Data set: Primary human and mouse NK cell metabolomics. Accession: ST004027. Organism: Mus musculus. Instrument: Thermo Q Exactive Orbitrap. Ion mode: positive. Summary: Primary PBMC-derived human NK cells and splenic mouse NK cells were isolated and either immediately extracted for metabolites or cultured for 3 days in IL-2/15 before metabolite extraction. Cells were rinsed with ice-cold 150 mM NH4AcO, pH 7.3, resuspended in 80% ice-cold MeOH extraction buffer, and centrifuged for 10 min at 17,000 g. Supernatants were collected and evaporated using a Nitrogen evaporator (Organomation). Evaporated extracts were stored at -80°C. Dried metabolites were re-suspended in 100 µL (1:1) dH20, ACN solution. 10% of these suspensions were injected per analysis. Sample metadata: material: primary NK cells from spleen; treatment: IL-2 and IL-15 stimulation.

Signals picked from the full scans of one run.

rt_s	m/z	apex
12	202.144	3.0e3
17	241.180	2.5e3
19	221.074	2.5e3
19	345.180	2.3e3
21	290.269	3.0e3
21	229.155	2.5e3
21	287.221	1.9e3
26	166.107	3.4e3
26	91.095	3.1e3
26	133.101	2.7e3
28	182.190	2.7e3
31	158.096	3.5e3
33	100.087	3.3e3
33	295.150	2.9e3
33	117.091	2.5e3
33	238.143	2.5e3
33	186.196	2.3e3
35	123.081	1.4e4
35	168.149	8.6e3
35	169.170	3.1e3
35	244.190	2.9e3
35	227.175	2.4e3
38	468.388	3.1e3
40	461.138	2.5e3
45	388.342	2.7e3
47	163.112	2.9e3
49	123.117	3.7e3
49	155.154	3.1e3
49	157.122	3.1e3
52	255.206	3.4e3
52	430.200	3.4e3
52	227.164	3.2e3
52	156.065	3.2e3
54	388.253	6.0e3
54	209.165	4.5e3
54	223.144	3.6e3
54	94.066	3.6e3
54	193.143	3.5e3
54	150.112	3.5e3
54	96.064	3.4e3
54	158.096	3.0e3
54	227.091	2.9e3
54	165.127	2.8e3
54	173.092	2.8e3
56	224.128	6.3e3
56	116.071	5.9e3
56	168.102	5.4e3
56	251.054	4.3e3
56	136.076	3.9e3
56	183.149	3.5e3
56	256.165	3.5e3
56	151.123	3.3e3
56	394.189	2.7e3
56	308.196	2.7e3
56	127.075	2.6e3
59	119.090	4.7e3
59	213.185	4.0e3
59	283.165	3.6e3
59	131.118	3.3e3
59	82.049	3.2e3
59	424.363	3.0e3
59	172.976	2.8e3
59	232.137	2.5e3
59	229.179	2.5e3
59	280.169	2.2e3
61	252.048	5.7e3
61	363.191	5.3e3
61	358.212	3.8e3
61	116.127	3.6e3
61	382.200	3.5e3
61	336.201	3.4e3
61	129.091	3.3e3
61	253.143	3.2e3
61	269.174	3.1e3
61	152.047	2.9e3
61	211.169	2.6e3
63	167.154	1.4e4
63	195.101	4.0e3
63	393.290	3.7e3
63	138.055	2.5e3
66	159.149	8.9e3
66	98.097	6.6e3
66	225.196	3.9e3
66	275.175	3.5e3
66	211.181	3.3e3
66	181.097	3.2e3
68	123.081	1.7e4
68	370.233	4.2e3
68	238.143	4.0e3
68	236.164	3.7e3
68	200.164	3.5e3
68	91.055	3.2e3
68	280.154	2.7e3
70	212.078	5.4e3
70	153.127	3.4e3
70	167.143	3.2e3
70	96.064	2.6e3
72	195.138	9.3e3
72	245.113	5.1e3
72	237.148	5.0e3
72	179.118	4.6e3
72	184.097	3.3e3
72	286.165	3.0e3
72	685.202	3.0e3
72	122.071	3.0e3
72	332.206	2.7e3
72	343.211	2.4e3
75	405.199	4.1e3
75	240.159	3.5e3
75	211.144	3.4e3
75	117.111	2.3e3
77	157.170	1.4e4
77	151.097	6.6e3
77	134.096	5.0e3
77	432.280	4.0e3
77	73.065	3.2e3
79	248.149	3.8e3
79	149.132	3.5e3
79	258.206	3.2e3
79	331.174	3.1e3
79	344.196	3.1e3
79	187.133	2.8e3
81	211.096	3.5e3
81	148.097	3.1e3
81	271.226	3.0e3
81	110.060	2.7e3
84	353.207	5.2e3
84	237.123	3.6e3
84	115.087	3.4e3
84	201.148	3.1e3
84	86.061	2.6e3
86	182.165	1.6e4
86	211.200	5.4e3
86	229.154	4.1e3
86	388.341	3.2e3
86	225.184	2.9e3
86	161.092	2.5e3
88	178.035	4.7e3
88	461.138	3.9e3
88	232.191	3.6e3
88	208.133	3.1e3
88	164.118	2.8e3
91	212.078	4.7e3
91	292.175	3.6e3
91	276.180	3.1e3
91	222.076	2.8e3
91	197.165	2.2e3
95	445.164	1.6e4
95	312.158	5.1e3
95	227.175	3.5e3
95	89.060	2.8e3
95	190.144	2.6e3
97	576.410	5.4e3
100	315.158	4.0e3
100	308.196	3.6e3
100	253.143	3.0e3
100	290.269	2.3e3
109	579.509	1.9e4
109	256.850	1.9e4
109	490.344	1.9e4
109	880.590	1.4e4
111	405.300	2.0e4
111	774.541	1.8e4
111	95.086	1.8e4
113	526.431	1.9e4
113	131.086	1.9e4
113	147.117	1.8e4
113	387.357	1.8e4
113	742.537	1.6e4
113	864.643	1.6e4
113	87.511	1.6e4
113	297.242	1.5e4
115	774.598	1.9e4
115	259.190	1.8e4
115	366.300	1.8e4
115	862.628	1.5e4
115	326.269	1.5e4
115	84.285	1.5e4
115	350.326	1.5e4
115	758.221	1.3e4
115	184.170	1.2e4
115	121.101	1.1e4
117	578.272	1.8e4
117	226.216	1.7e4
117	292.284	1.7e4
117	84.620	1.7e4
117	384.383	1.6e4
117	327.008	1.5e4
117	720.588	1.4e4
117	318.191	1.2e4
119	213.148	1.9e4
119	274.165	1.9e4
119	101.060	1.7e4
119	237.185	1.7e4
119	262.144	1.6e4
119	255.196	1.5e4
119	265.143	1.3e4
119	215.128	1.3e4
119	237.148	1.3e4
119	185.154	1.2e4
121	137.096	2.0e4
121	151.112	1.9e4
121	394.243	1.6e4
121	466.329	1.5e4
121	608.464	1.5e4
121	171.138	1.4e4
121	358.368	1.1e4
124	260.149	1.7e4
124	262.165	1.6e4
124	456.280	1.4e4
126	290.160	1.7e4
126	257.222	1.7e4
126	316.321	1.6e4
126	432.280	1.5e4
126	97.065	1.5e4
126	241.143	1.2e4
126	228.159	1.2e4
126	174.112	1.1e4
126	144.138	1.1e4
126	197.117	9.5e3
126	165.091	9.4e3
128	139.112	1.6e4
128	246.170	1.4e4
128	115.076	1.3e4
128	243.207	1.3e4
128	302.305	1.1e4
130	228.232	1.4e4
130	165.102	1.2e4
130	195.113	9.4e3
132	73.065	1.4e4
132	158.118	1.3e4
132	257.164	1.2e4
132	254.175	1.0e4
132	423.430	9.0e3
135	128.107	1.8e4
135	158.096	1.6e4
135	152.107	1.5e4
135	125.071	9.8e3
135	250.165	9.6e3
135	139.087	9.3e3
135	157.134	8.6e3
135	224.128	7.3e3
137	213.112	2.0e4
137	218.138	1.7e4
137	246.133	1.7e4
137	201.112	1.7e4
137	166.086	1.7e4
137	245.138	1.5e4
137	200.128	1.4e4
137	204.123	1.4e4
137	189.058	1.3e4
137	202.107	1.3e4
137	142.086	1.3e4
137	149.096	1.3e4
137	210.113	1.2e4
137	168.066	1.2e4
137	242.138	1.2e4
137	187.108	1.2e4
137	243.122	1.2e4
137	173.117	1.1e4
137	232.118	1.1e4
137	244.118	1.1e4
137	181.086	1.0e4
137	226.107	9.7e3
137	395.399	9.2e3
137	272.149	9.1e3
137	140.118	8.7e3
137	140.107	8.0e3
137	155.118	8.0e3
137	97.076	7.9e3
137	308.170	7.8e3
137	129.091	7.7e3
137	197.128	7.5e3
137	256.154	7.3e3
137	171.121	6.5e3
137	288.144	6.4e3
137	214.107	5.4e3
137	243.134	4.7e3
139	336.147	2.0e4
139	190.144	1.8e4
139	151.096	1.8e4
139	169.134	1.7e4
139	172.097	1.6e4
139	198.128	1.3e4
139	578.273	1.2e4
139	212.079	1.1e4
139	171.065	1.1e4
139	214.126	9.1e3
139	154.990	8.2e3
139	158.081	7.6e3
141	155.107	1.7e4
141	168.123	1.3e4
141	315.158	1.3e4
141	113.071	1.2e4
141	615.261	1.1e4
141	160.097	8.7e3
141	461.138	8.3e3
141	245.113	7.6e3
141	261.160	7.2e3
141	143.118	7.0e3
141	422.184	6.7e3
141	143.040	6.4e3
141	613.245	6.3e3
141	438.179	5.1e3
141	195.088	4.3e3
143	249.123	6.9e3
143	185.092	5.8e3
143	214.180	3.6e3
146	205.017	6.0e3
146	162.112	5.6e3
148	159.149	9.4e3
148	136.087	7.7e3
148	333.168	4.6e3
148	119.090	4.1e3
148	171.186	3.5e3
148	236.164	3.2e3
148	171.146	3.1e3
150	123.081	1.2e4
150	258.156	7.8e3
150	129.066	5.4e3
150	326.378	4.6e3
150	200.164	3.6e3
152	226.084	9.1e3
152	131.118	6.2e3
152	212.075	4.6e3
152	80.050	3.9e3
152	100.087	3.8e3
155	132.066	3.6e3
155	225.184	3.6e3
157	212.081	1.3e4
157	131.082	9.5e3
157	433.331	5.6e3
159	430.389	1.5e4
159	140.082	6.5e3
159	250.988	5.5e3
161	218.175	4.2e3
161	158.165	3.4e3
164	298.346	9.3e3
164	270.315	5.3e3
164	86.061	5.1e3
164	283.238	3.4e3
164	169.170	2.8e3
166	402.357	1.1e4
166	332.331	5.9e3
166	120.056	4.4e3
166	99.092	3.7e3
166	170.093	3.2e3
166	173.092	3.0e3
166	271.190	3.0e3
166	283.153	2.8e3
168	123.081	1.5e4
168	179.118	3.9e3
168	221.074	3.1e3
168	358.212	2.8e3
170	260.185	3.3e3
170	123.117	2.8e3
173	193.002	5.7e3
173	747.607	3.8e3
173	331.201	3.5e3
173	243.134	3.2e3
173	388.341	2.9e3
175	253.191	5.2e3
175	182.118	4.5e3
175	214.253	3.5e3
177	304.299	1.1e4
177	332.206	3.4e3
177	258.133	3.3e3
177	212.033	3.3e3
177	121.101	2.9e3
177	240.159	2.6e3
180	368.425	4.0e3
180	213.185	3.8e3
180	177.127	3.7e3
180	355.063	3.6e3
180	211.144	3.3e3
182	151.087	1.3e4
182	91.131	5.7e3
182	318.169	3.4e3
182	151.148	3.3e3
182	238.180	3.2e3
182	125.060	3.1e3
182	294.133	2.8e3
184	123.081	1.6e4
184	212.112	6.1e3
184	312.362	4.0e3
184	318.191	4.0e3
184	229.154	3.5e3
184	229.107	3.3e3
184	276.217	3.2e3
184	358.201	2.9e3
184	127.075	2.7e3
184	308.170	2.5e3
187	181.134	3.8e3
187	405.169	3.8e3
187	140.071	3.5e3
187	109.102	3.4e3
187	244.263	2.8e3
189	285.334	1.6e4
189	272.258	3.9e3
189	187.144	3.9e3
